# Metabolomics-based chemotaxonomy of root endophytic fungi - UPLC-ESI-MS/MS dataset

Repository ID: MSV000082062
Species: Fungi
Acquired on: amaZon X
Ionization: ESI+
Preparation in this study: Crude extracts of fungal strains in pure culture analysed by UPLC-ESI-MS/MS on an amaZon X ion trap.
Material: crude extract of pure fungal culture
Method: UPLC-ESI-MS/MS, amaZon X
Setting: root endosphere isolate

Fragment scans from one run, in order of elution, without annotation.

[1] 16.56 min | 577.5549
- over 40%: 575.3351
- 10 to 40%: 559.2379 557.4972
- up to 10%: 563.1482 560.2652 558.4730 558.1608 539.4746 527.4252 497.3977 459.1656 447.3621 406.4619 405.1605 377.2162 327.1511 323.1832 301.2405 295.1467 285.2574 284.3008 283.3482 278.2899 269.2720 258.2093 191.1782 183.0847 175.0530

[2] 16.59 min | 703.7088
- over 40%: 569.3130 503.2165
- 10 to 40%: 694.5219 692.7720 685.1562 620.8031 601.5853 589.1780 579.2494 577.1332 573.2383 572.3882 563.3246 559.3168 553.9280 537.3981 531.3295 504.2314 492.2719 487.3031 485.2277 467.5232 419.0895 372.0220 371.2057 350.2281 313.1552 285.0842

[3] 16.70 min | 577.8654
- over 40%: 576.3024 559.2638
- 10 to 40%: 575.3096 558.5104 557.6100 405.1670 323.2137
- up to 10%: 575.5276 574.2718 561.1586 560.0872 559.5474 530.7506 510.1469 495.2718 467.2410 447.1946 437.1158 422.3033 420.6782 408.6795 322.1076 320.9623 320.2719 311.0529 283.1729 277.0537 265.2516

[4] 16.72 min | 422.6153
- over 40%: 336.2581
- 10 to 40%: 350.2782 337.2519 322.1901 148.1625
- up to 10%: 405.3338 404.3036 379.2275 378.1867 377.1783 376.9215 375.0911 365.2613 364.3389 352.1857 351.2911 338.2195 323.2430 321.1171 297.1418 296.2090 239.0693 238.1429 195.0449 162.1034 149.1714 134.1389

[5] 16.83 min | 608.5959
- over 40%: 606.4570 355.0369
- 10 to 40%: 605.3405 591.3801 590.4125 589.3451 551.3301 546.8071 481.2126 472.0843
- up to 10%: 599.5078 592.4165 565.3029 563.2051 562.8981 557.3346 547.5075 547.3082 439.2941 423.2336 419.2407 371.0216 370.3657 353.2476 276.7405 268.9724 228.1467 194.9904

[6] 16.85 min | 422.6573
- over 40%: 336.2425
- 10 to 40%: 377.2387 351.2531 350.2667 337.2415 195.1041 148.0864
- up to 10%: 421.1463 420.3350 405.3593 405.1784 378.7732 378.2441 376.2462 365.2679 364.3282 338.3137 323.2124 322.2616 321.1101 308.2318 297.3337 296.2327 162.0922 146.9699 143.1156 134.1303 133.1234

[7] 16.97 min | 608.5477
- over 40%: 355.0214
- 10 to 40%: 606.3986 592.4133 590.4481 575.2053 548.3535
- up to 10%: 591.3138 591.0867 576.2015 563.3139 561.0677 551.1899 547.3669 480.3448 463.2406 448.2198 428.4919 414.8656 365.3605 354.4344 351.2147 348.7721 340.9607 311.3681 298.3442 297.0847 268.9371 253.1365

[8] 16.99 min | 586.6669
- over 40%: 530.3237 474.2802
- 10 to 40%: 531.2885 475.3043 372.2265
- up to 10%: 585.1523 575.8345 570.4103 569.3652 569.0322 568.4381 568.0809 567.2731 562.6158 553.2423 543.4230 541.4631 532.3229 523.1927 485.1642 476.3550 393.1591 371.2057 347.2502 334.2879 283.2000 281.2668 182.0220

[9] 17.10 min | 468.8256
- over 40%: 451.2460 426.2428 420.2450 355.0238 339.1443 337.1179 328.1912 299.2061 283.1473
- 10 to 40%: 452.3390 448.2543 433.7963 433.2978 422.3488 420.7891 419.6920 413.7330 413.2942 412.2190 409.3769 398.2260 385.1982 341.1607 340.1642 335.1411 333.2084 299.6810 284.1334

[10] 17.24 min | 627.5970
- over 40%: 625.3580 585.3657 541.4332 375.1808
- 10 to 40%: 623.4377 611.2299 608.4963 586.3456 542.4011 539.3666 415.1657 376.2155
- up to 10%: 624.4484 599.3098 583.4769 572.3452 570.7130 567.2682 543.4176 540.3383 517.3176 460.7477 459.6732 372.3675 324.2317 321.1155 259.0272 222.9865

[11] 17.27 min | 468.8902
- over 40%: 451.2744 433.7529 413.2882 339.1331 337.1406 328.2434 327.2038 299.2307 283.1299
- 10 to 40%: 452.1690 441.2487 434.2209 433.2573 432.7826 427.3203 420.2068 419.2231 412.1932 405.1939 399.2089 393.2549 392.2089 391.2065 384.2148 355.0796 341.1066 335.0899 300.2009

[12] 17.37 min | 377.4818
- over 40%: 293.1907
- 10 to 40%: 307.2055 297.2117 294.1999 283.1779 253.1648 252.1200 251.1871 227.1695
- up to 10%: 335.2039 321.2278 311.2135 308.1669 279.1885 269.1948 265.1340 241.1309 237.0967 225.1990 223.1152 213.1626 211.1127 209.1403 199.1287 197.2094 185.1118 183.1000 155.1461
